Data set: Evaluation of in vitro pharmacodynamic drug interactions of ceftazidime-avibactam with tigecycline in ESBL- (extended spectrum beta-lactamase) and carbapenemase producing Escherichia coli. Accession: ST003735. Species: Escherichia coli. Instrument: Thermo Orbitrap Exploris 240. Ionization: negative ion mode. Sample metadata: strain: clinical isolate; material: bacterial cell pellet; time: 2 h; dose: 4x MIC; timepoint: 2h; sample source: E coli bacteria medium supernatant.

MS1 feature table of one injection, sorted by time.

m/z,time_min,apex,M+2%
106.041,15.17,3.1e5,-
65.015,15.17,2.7e5,-
61.018,15.19,1.9e6,-
89.024,15.20,3.9e5,-
141.017,15.24,1.5e6,-
60.017,15.27,2.4e6,-
61.018,15.29,1.9e6,-
141.017,15.29,1.5e6,-
73.030,15.32,4.4e5,-
179.038,15.32,1.7e5,-
83.025,15.36,6.0e5,-
106.041,15.36,3.8e5,-
61.018,15.37,1.8e6,-
60.018,15.38,6.4e4,-
194.906,15.41,1.4e6,-
61.018,15.43,1.8e6,-
141.017,15.44,1.5e6,-
73.030,15.44,4.4e5,-
156.991,15.44,3.6e5,-
438.584,15.46,7.3e4,-
237.871,15.47,1.8e5,-
242.873,15.47,1.1e5,-
89.025,15.48,3.5e5,-
240.871,15.48,2.8e5,-
158.893,15.48,7.3e4,-
238.870,15.49,2.0e5,-
234.872,15.49,1.5e5,-
159.894,15.49,1.2e5,-
239.872,15.49,1.1e5,-
236.871,15.49,1.0e5,-
61.018,15.50,1.9e6,-
162.894,15.50,1.9e5,-
160.893,15.50,1.3e5,-
156.895,15.50,1.1e5,-
161.894,15.50,7.3e4,-
60.017,15.51,2.2e6,-
164.896,15.51,7.3e4,-
73.030,15.53,4.5e5,-
179.038,15.55,1.8e5,-
159.894,15.55,1.1e5,-
61.018,15.60,1.9e6,-
106.041,15.60,2.3e5,-
141.017,15.62,1.6e6,-
73.030,15.63,4.5e5,-
61.018,15.64,1.9e6,-
61.018,15.67,1.8e6,-
89.024,15.70,4.1e5,-
155.002,15.71,7.9e5,-
61.018,15.73,1.8e6,-
165.020,15.73,2.3e5,-
60.017,15.74,2.4e6,-
89.024,15.74,3.8e5,-
65.015,15.77,1.9e5,-
61.018,15.81,1.9e6,-
73.030,15.82,4.3e5,-
89.024,15.84,4.1e5,-
156.991,15.84,3.7e5,-
60.017,15.85,2.4e6,-
61.018,15.85,1.8e6,-
73.030,15.87,4.6e5,-
166.984,15.87,1.7e5,-
141.017,15.88,1.6e6,-
155.002,15.88,8.3e5,-
61.018,15.90,1.8e6,-
179.038,15.93,1.8e5,-
115.040,15.93,7.3e4,-
61.018,15.95,1.9e6,-
106.041,15.95,1.7e5,-
91.030,15.96,8.4e4,-
89.024,15.97,4.6e5,-
61.018,15.99,1.9e6,-
178.841,16.00,9.2e4,-
61.018,16.03,1.9e6,-
73.030,16.03,4.3e5,-
178.843,16.03,1.4e5,-
176.844,16.04,1.3e5,-
180.840,16.04,1.0e5,-
129.056,16.05,5.7e4,-
61.018,16.07,1.8e6,-
61.018,16.09,1.9e6,-
83.025,16.09,5.1e5,-
89.024,16.09,4.3e5,-
73.030,16.09,4.1e5,-
165.019,16.09,3.6e5,-
141.017,16.11,1.5e6,-
116.973,16.11,8.3e4,-
60.017,16.14,2.4e6,-
61.018,16.16,1.9e6,-
121.030,16.16,1.4e5,-
60.017,16.17,2.3e6,-
134.018,16.18,5.8e4,-
65.015,16.20,2.0e5,-
115.004,16.21,6.3e4,-
89.024,16.23,4.5e5,-
293.029,16.23,5.9e4,-
156.991,16.24,3.2e5,-
83.025,16.25,5.1e5,-
133.014,16.30,1.3e6,-
116.929,16.30,6.3e5,-
83.025,16.30,5.4e5,-
141.017,16.34,1.3e6,-
89.024,16.34,4.3e5,-
252.979,16.34,1.9e5,-
220.971,16.35,1.2e5,-
61.018,16.36,1.9e6,-
73.030,16.37,4.4e5,-
116.929,16.41,7.1e5,-
268.901,16.42,7.0e4,-
155.002,16.43,8.7e5,-
250.982,16.43,4.2e5,-
288.909,16.43,2.2e5,-
191.020,16.44,1.8e5,-
61.018,16.45,1.8e6,-
116.929,16.45,7.7e5,-
83.025,16.45,5.9e5,-
89.024,16.45,4.1e5,-
106.041,16.47,4.3e5,-
65.015,16.48,3.9e5,-
68.014,16.48,2.1e5,-
205.035,16.48,8.0e4,-
274.880,16.48,5.7e4,-
133.014,16.49,1.2e6,-
83.025,16.49,8.2e5,-
134.895,16.49,3.1e5,-
145.052,16.49,6.2e4,-
210.932,16.51,3.9e5,-
61.018,16.52,1.8e6,-
173.958,16.52,9.3e4,-
60.017,16.53,2.3e6,-
208.935,16.53,9.9e5,-
155.002,16.54,8.7e5,-
61.018,16.56,2.0e6,-
73.030,16.56,4.5e5,-
286.912,16.57,4.9e5,-
141.017,16.58,1.3e6,-
155.002,16.58,9.3e5,-
61.018,16.59,1.8e6,-
179.038,16.60,2.0e5,-
73.030,16.61,4.6e5,-
61.018,16.62,2.0e6,-
61.018,16.65,1.8e6,-
60.017,16.67,2.3e6,-
116.929,16.67,8.1e5,-
328.959,16.67,1.3e5,-
174.955,16.68,8.2e4,-
273.883,16.70,1.5e5,-
83.025,16.72,6.7e5,-
60.017,16.75,2.4e6,-
61.018,16.77,1.9e6,-
73.030,16.78,4.6e5,-
330.956,16.79,5.7e4,-
284.920,16.79,5.7e4,-
165.019,16.80,2.7e5,-
272.883,16.81,7.5e5,-
350.861,16.81,1.3e5,-
60.017,16.83,2.4e6,-
106.041,16.83,5.1e5,-
65.015,16.83,3.8e5,-
107.036,16.83,7.1e4,-
60.017,16.85,2.3e6,-
61.018,16.86,1.8e6,-
116.929,16.86,9.0e5,-
73.030,16.87,4.6e5,-
61.018,16.88,2.0e6,-
155.002,16.88,9.6e5,-
83.025,16.89,8.2e5,-
91.030,16.89,1.5e5,-
61.018,16.91,1.8e6,-
60.017,16.93,2.3e6,-
314.931,16.93,1.7e5,-
89.024,16.97,4.3e5,-
116.929,16.99,8.3e5,-
391.909,17.00,9.9e4,-
61.021,17.02,5.7e4,-
61.018,17.05,1.8e6,-
61.018,17.07,2.0e6,-
60.018,17.10,7.3e4,-
61.018,17.11,1.8e6,-
227.005,17.13,6.7e4,-
89.024,17.14,4.3e5,-
87.009,17.15,6.4e4,-
292.892,17.15,5.8e4,-
61.018,17.19,1.9e6,-
73.030,17.19,4.4e5,-
61.018,17.22,1.9e6,-
61.989,17.23,1.6e5,-
166.984,17.26,2.7e5,-
83.025,17.27,6.7e5,-
256.961,17.27,8.4e4,-
156.991,17.28,3.0e5,-
141.017,17.30,1.2e6,-
89.024,17.30,4.2e5,-
61.018,17.31,1.9e6,-
73.030,17.33,4.6e5,-
91.030,17.35,1.0e5,-
61.018,17.37,1.9e6,-
154.948,17.37,2.5e5,-
141.017,17.38,1.2e6,-
83.025,17.42,7.2e5,-
73.030,17.42,4.4e5,-
179.038,17.43,1.9e5,-
60.017,17.46,2.3e6,-
61.018,17.48,1.9e6,-
155.002,17.48,9.7e5,-
106.041,17.48,5.1e5,-
68.014,17.48,1.8e5,-
91.030,17.48,1.2e5,-
75.009,17.48,9.8e4,-
156.991,17.51,2.7e5,-
61.018,17.53,1.8e6,-
89.024,17.53,4.4e5,-
179.038,17.53,1.9e5,-
155.002,17.55,9.2e5,-
208.935,17.57,9.5e5,-
313.931,17.57,4.3e5,-
319.008,17.57,5.9e4,-
203.023,17.58,1.4e5,-
202.029,17.58,6.8e4,-
209.934,17.59,1.0e5,-
61.018,17.61,1.8e6,-
91.030,17.61,1.1e5,-
141.017,17.62,1.2e6,-
172.958,17.64,1.2e6,-
283.028,17.65,6.9e4,-
61.018,17.66,1.8e6,-
73.030,17.66,4.3e5,-
173.958,17.67,1.3e5,-
202.026,17.67,1.1e5,-
310.902,17.67,7.2e4,-
233.924,17.67,6.8e4,-
61.018,17.68,1.9e6,-
141.017,17.68,1.2e6,-
232.925,17.68,3.8e5,-
156.991,17.68,2.8e5,-
355.978,17.68,1.2e5,-
201.026,17.70,9.7e5,-
60.017,17.72,2.4e6,-
287.912,17.72,8.5e4,-
364.890,17.73,8.5e4,-
83.025,17.75,7.0e5,-
106.041,17.75,4.3e5,-
107.036,17.75,5.7e4,-
165.019,17.76,2.8e5,-
187.010,17.76,7.9e4,-
232.979,17.77,8.2e4,-
73.030,17.78,4.5e5,-
61.018,17.79,1.9e6,-
155.002,17.80,9.5e5,-
83.025,17.82,6.9e5,-
145.052,17.84,6.1e4,-
89.024,17.86,4.5e5,-
61.018,17.87,1.9e6,-
73.030,17.89,4.9e5,-
141.017,17.92,1.1e6,-
107.036,17.93,8.2e4,-
61.018,17.95,1.9e6,-
106.041,17.97,8.1e5,-
83.025,17.97,8.0e5,-
73.030,17.97,4.8e5,-
145.052,17.97,8.3e4,-
60.017,17.99,2.3e6,-
155.002,18.06,9.9e5,-
61.018,18.11,1.9e6,-
167.837,18.11,2.4e5,-
116.929,18.12,6.9e5,-
73.030,18.12,5.1e5,-
65.015,18.13,5.2e5,-
134.895,18.15,2.3e5,-
116.929,18.16,7.2e5,-
132.868,18.16,1.9e5,-
171.068,18.16,9.1e4,-
171.832,18.17,1.1e5,-
61.018,18.19,1.9e6,-
106.041,18.20,1.6e6,-
167.837,18.20,3.6e5,-
163.063,18.20,9.8e4,-
136.052,18.20,8.9e4,-
175.063,18.20,6.4e4,-
83.025,18.21,8.4e5,-
65.015,18.21,5.4e5,-
194.909,18.22,8.1e4,-
136.863,18.23,5.9e4,-
167.837,18.25,4.3e5,-
61.018,18.27,1.9e6,-
106.041,18.28,1.2e6,-
61.018,18.30,1.9e6,-
116.929,18.31,8.8e5,-
106.041,18.34,1.7e6,-
131.036,18.34,6.5e4,-
61.021,18.34,6.1e4,-
136.863,18.36,6.2e4,-
116.929,18.37,9.4e5,-
106.041,18.38,1.1e6,-
171.832,18.39,2.3e5,-
155.002,18.40,9.7e5,-
83.025,18.41,9.1e5,-
65.015,18.41,7.2e5,-
119.017,18.43,2.7e5,-
121.030,18.43,7.7e4,-
155.002,18.44,9.5e5,-
187.063,18.44,6.2e4,-
106.041,18.46,1.8e6,-
83.025,18.46,9.7e5,-
116.929,18.47,1.0e6,-
167.837,18.48,5.6e5,-
194.911,18.50,6.8e4,-
65.015,18.51,9.3e5,-
155.002,18.52,9.8e5,-
107.036,18.52,2.9e5,-
145.052,18.52,2.4e5,-
131.036,18.52,1.1e5,-
61.018,18.55,2.0e6,-
116.929,18.55,9.9e5,-
136.863,18.55,7.0e4,-
61.018,18.59,2.1e6,-
156.991,18.59,1.6e5,-
167.837,18.60,5.4e5,-
183.068,18.60,7.2e4,-
195.906,18.61,1.4e6,-
688.491,18.61,1.3e5,-
194.900,18.62,7.1e4,-
194.901,18.62,6.8e4,-
65.015,18.63,1.4e6,-
171.068,18.63,3.5e5,-
163.063,18.63,2.6e5,-
186.079,18.63,2.3e5,-
157.052,18.63,2.3e5,-
159.068,18.63,1.8e5,-
130.041,18.63,1.8e5,-
66.010,18.63,1.5e5,-
175.063,18.63,1.4e5,-
189.078,18.63,1.3e5,-
173.083,18.63,1.2e5,-
198.079,18.63,1.2e5,-
172.063,18.63,1.1e5,-
213.089,18.63,1.1e5,-
177.078,18.63,1.0e5,-
187.063,18.63,9.2e4,-
225.089,18.63,9.1e4,-
212.094,18.63,8.9e4,-
210.079,18.63,8.7e4,-
185.083,18.63,8.6e4,-
190.074,18.63,8.3e4,-
202.074,18.63,7.8e4,-
216.089,18.63,6.7e4,-
61.018,18.64,2.1e6,-
116.929,18.67,1.0e6,-
167.837,18.67,5.3e5,-
237.953,18.67,1.3e5,-
65.015,18.69,8.1e5,-
109.041,18.69,5.4e5,-
68.014,18.69,4.7e5,-
136.052,18.69,1.7e5,-
97.041,18.69,1.5e5,-
148.052,18.69,1.5e5,-
122.036,18.69,1.4e5,-
123.056,18.69,1.3e5,-
121.052,18.69,1.1e5,-
162.067,18.69,9.1e4,-
152.047,18.69,7.8e4,-
125.036,18.69,7.3e4,-
121.041,18.69,7.1e4,-
164.047,18.69,6.2e4,-
107.036,18.70,3.9e5,-
124.052,18.70,2.9e5,-
145.052,18.70,2.7e5,-
132.057,18.70,2.3e5,-
107.044,18.70,2.1e5,-
92.025,18.70,2.0e5,-
65.999,18.70,1.7e5,-
120.057,18.70,1.7e5,-
133.052,18.70,1.5e5,-
157.052,18.70,1.5e5,-
82.030,18.70,1.5e5,-
118.041,18.70,1.4e5,-
134.036,18.70,1.2e5,-
110.036,18.70,1.2e5,-
105.046,18.70,9.8e4,-
138.067,18.70,9.4e4,-
150.067,18.70,9.0e4,-
147.068,18.70,8.9e4,-
107.025,18.70,8.8e4,-
167.837,18.72,5.5e5,-
196.903,18.72,1.9e5,-
86.000,18.73,1.3e5,-
194.901,18.73,8.1e4,-
65.015,18.74,1.2e6,-
144.057,18.74,8.9e4,-
119.017,18.76,3.3e5,-
688.491,18.76,1.5e5,-
155.002,18.78,9.7e5,-
83.025,18.79,1.4e6,-
107.036,18.79,4.9e5,-
145.052,18.79,3.0e5,-
130.041,18.79,2.4e5,-
131.036,18.79,1.5e5,-
66.010,18.79,1.3e5,-
150.067,18.79,1.2e5,-
134.072,18.79,9.0e4,-
149.047,18.79,8.3e4,-
